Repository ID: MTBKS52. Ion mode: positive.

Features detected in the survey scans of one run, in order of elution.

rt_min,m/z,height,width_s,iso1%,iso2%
17.08,485.365,1.7e1,4,-,-
17.09,708.724,4.6e1,8,-,-
17.09,511.501,3.8e1,5,-,-
17.09,355.282,3.5e1,6,-,-
17.09,505.455,2.7e1,11,-,-
17.09,938.776,2.2e1,4,-,-
17.09,593.463,2.2e1,4,-,-
17.10,706.696,6.5e1,5,-,-
17.10,546.503,6.3e1,20,-,-
17.10,597.606,6.1e1,12,-,-
17.10,732.728,6.0e1,11,-,-
17.10,496.487,5.8e1,6,-,-
17.10,559.501,4.7e1,6,-,-
17.10,626.647,4.6e1,5,-,-
17.10,699.640,4.6e1,6,-,-
17.10,667.590,3.8e1,3,-,-
17.10,527.541,3.6e1,10,-,-
17.10,758.756,3.1e1,10,-,-
17.10,727.691,2.6e1,5,-,-
17.11,522.499,7.9e1,20,-,-
17.11,673.636,6.8e1,7,-,-
17.11,615.559,6.7e1,8,-,-
17.11,703.688,5.3e1,5,-,-
17.11,494.468,5.0e1,17,-,-
17.11,639.546,4.3e1,4,-,-
17.11,746.738,4.3e1,7,-,-
17.11,504.459,3.6e1,6,-,-
17.11,490.444,2.9e1,5,-,-
17.12,586.531,7.8e1,4,-,-
17.12,704.686,6.6e1,5,-,-
17.12,572.515,6.1e1,13,-,-
17.12,734.776,5.8e1,13,-,-
17.12,760.728,4.8e1,4,-,-
17.12,733.720,4.0e1,5,-,-
17.12,774.779,2.9e1,6,-,-
17.12,493.446,2.6e1,3,-,-
17.12,551.530,7.4e1,46,-,-
17.12,643.588,7.0e1,7,-,-
17.12,520.481,6.8e1,3,-,-
17.12,549.518,6.3e1,13,-,-
17.12,545.472,3.5e1,5,-,-
17.12,157.089,3.2e1,3,-,-
17.13,510.496,7.9e1,10,-,-
17.13,654.626,7.1e1,6,-,-
17.13,744.737,3.8e1,4,-,-
17.14,631.584,7.7e1,3,-,-
17.14,532.480,6.8e1,29,-,-
17.14,587.517,6.0e1,5,-,-
17.14,506.472,5.4e1,20,-,-
17.14,613.542,5.4e1,6,-,-
17.14,583.608,5.0e1,5,-,-
17.14,533.477,4.7e1,8,-,-
17.14,974.820,2.5e1,4,-,-
17.14,444.340,2.5e1,4,-,-
17.14,782.735,1.8e1,6,-,-
17.15,665.657,7.6e1,5,-,-
17.15,512.518,7.1e1,21,-,-
17.15,698.650,6.9e1,5,-,-
17.15,546.495,6.8e1,5,-,-
17.15,721.589,6.3e1,3,-,-
17.15,563.536,6.1e1,3,-,-
17.15,556.579,4.9e1,4,-,-
17.15,521.487,4.3e1,4,-,-
17.15,531.382,4.2e1,4,-,-
17.15,497.484,3.7e1,12,-,-
17.15,514.536,3.2e1,4,-,-
17.15,304.975,2.3e1,5,-,-
17.15,495.476,2.3e1,5,-,-
17.15,543.566,2.0e1,5,-,-
17.16,718.713,6.4e1,6,-,-
17.16,611.613,6.0e1,4,-,-
17.16,615.570,6.0e1,6,-,-
17.16,655.598,5.6e1,4,-,-
17.16,689.666,5.5e1,6,-,-
17.16,557.463,3.1e1,6,-,-
17.16,619.430,2.9e1,3,-,-
17.16,748.772,2.4e1,4,-,-
17.17,539.539,6.6e1,2,-,-
17.17,675.639,6.5e1,2,-,-
17.17,679.678,6.4e1,5,-,-
17.17,712.668,4.8e1,8,-,-
17.17,726.671,4.2e1,6,-,-
17.17,492.456,3.7e1,16,-,-
17.17,673.889,3.3e1,14,-,-
17.17,438.405,2.0e1,4,-,-
17.17,661.642,7.7e1,8,-,-
17.17,670.618,7.3e1,15,-,-
17.17,498.503,6.7e1,3,-,-
17.17,569.572,6.3e1,4,-,-
17.17,599.528,4.8e1,4,-,-
17.17,584.510,3.5e1,4,-,-
17.17,481.464,2.4e1,4,-,-
17.17,472.482,2.0e1,7,-,-
17.17,1006.748,1.5e1,5,-,-
17.18,702.682,7.0e1,18,-,-
17.18,612.635,5.8e1,5,-,-
17.18,525.513,5.7e1,7,-,-
17.18,146.983,5.0e1,13,-,-
17.18,441.298,4.5e1,4,-,-
17.18,518.463,4.5e1,3,-,-
17.18,542.557,4.2e1,5,-,-
17.18,757.720,2.3e1,3,-,-
17.18,749.535,2.3e1,7,-,-
17.19,671.612,5.4e1,3,-,-
17.19,129.991,4.6e1,9,-,-
17.19,401.935,4.1e1,4,-,-
17.19,557.571,2.6e1,9,-,-
17.19,478.430,2.5e1,6,-,-
17.20,487.358,7.6e1,5,-,-
17.20,701.407,7.0e1,6,-,-
17.20,544.482,4.2e1,10,-,-
17.20,537.917,3.3e1,3,-,-
17.20,400.313,2.9e1,4,-,-
17.20,528.442,1.8e1,5,-,-
17.21,628.584,7.3e1,4,-,-
17.21,704.708,6.6e1,4,-,-
17.21,665.472,5.9e1,4,-,-
17.21,705.711,5.3e1,7,-,-
17.21,754.428,3.2e1,3,-,-
17.21,745.701,2.9e1,5,-,-
17.21,723.539,2.4e1,5,-,-
17.21,790.765,1.7e1,5,-,-
17.22,535.500,5.5e1,13,-,-
17.22,639.659,4.6e1,6,-,-
17.22,708.742,4.6e1,3,-,-
17.22,157.086,3.2e1,5,-,-
17.22,619.440,3.2e1,3,-,-
17.22,736.751,3.0e1,5,-,-
17.22,530.479,2.8e1,6,-,-
17.22,1074.738,2.1e1,6,-,-
17.22,938.768,2.1e1,3,-,-
17.23,629.572,6.9e1,15,-,-
17.23,510.506,6.8e1,6,-,-
17.23,575.529,6.4e1,5,-,-
17.23,730.686,5.0e1,6,-,-
17.23,726.685,4.5e1,6,-,-
17.23,737.539,4.2e1,3,-,-
17.23,750.766,3.0e1,3,-,-
17.23,877.869,2.4e1,10,-,-
17.23,587.528,7.0e1,10,-,-
17.23,747.526,7.0e1,4,-,-
17.23,665.667,6.6e1,10,-,-
17.23,669.613,5.9e1,9,-,-
17.23,748.537,5.7e1,3,-,-
17.23,406.331,5.6e1,18,-,-
17.23,561.517,5.5e1,8,-,-
17.23,643.579,5.3e1,5,-,-
17.23,701.671,4.8e1,5,-,-
17.23,1084.779,4.0e1,3,-,-
17.23,605.897,3.9e1,4,-,-
17.23,438.397,2.7e1,17,-,-
17.24,566.887,7.2e1,19,-,-
17.24,671.623,6.3e1,4,-,-
17.24,555.557,5.3e1,16,-,-
17.24,732.713,4.3e1,5,-,-
17.24,528.547,4.1e1,4,-,-
17.24,626.655,4.1e1,5,-,-
17.24,760.761,3.9e1,6,-,-
17.24,103.954,2.7e1,7,-,-
17.24,495.469,2.7e1,6,-,-
17.24,754.710,2.5e1,5,-,-
17.24,401.295,1.8e1,4,-,-
17.24,149.933,1.7e1,8,-,-
17.24,808.802,1.6e1,3,-,-
17.25,617.578,7.3e1,4,-,-
17.25,642.585,7.0e1,5,-,-
17.25,601.543,6.8e1,12,-,-
17.25,673.640,6.5e1,3,-,-
17.25,531.394,6.4e1,4,-,-
17.25,496.486,6.2e1,4,-,-
17.25,679.681,6.2e1,4,-,-
17.25,744.740,5.4e1,7,-,-
17.26,575.409,4.8e1,5,-,-
17.26,501.400,2.7e1,6,-,-
17.27,482.453,5.2e1,8,-,-
17.27,355.286,4.9e1,14,-,-
17.27,627.547,4.8e1,4,-,-
17.27,712.677,4.5e1,8,-,-
17.27,441.308,4.3e1,4,-,-
17.27,129.989,4.3e1,14,-,-
17.27,493.447,2.6e1,5,-,-
17.28,549.515,6.7e1,12,-,-
17.28,725.664,4.2e1,5,-,-
17.28,401.935,3.9e1,3,-,-
17.28,719.686,3.5e1,4,-,-
17.28,742.706,3.3e1,5,-,-
17.28,407.329,2.8e1,6,-,-
17.28,516.439,2.6e1,5,-,-
17.28,481.452,2.1e1,7,-,-
17.28,702.860,6.6e1,18,-,-
17.28,613.543,4.4e1,6,-,-
17.28,530.848,3.7e1,6,-,-
17.28,470.464,3.1e1,8,-,-
17.28,517.442,2.8e1,7,-,-
17.28,684.206,2.7e1,5,-,-
17.28,391.289,1.3e1,3,-,-
17.28,637.838,1.3e1,4,-,-
17.29,512.512,7.5e1,6,-,-
17.29,583.592,7.2e1,10,-,-
17.29,520.478,6.7e1,7,-,-
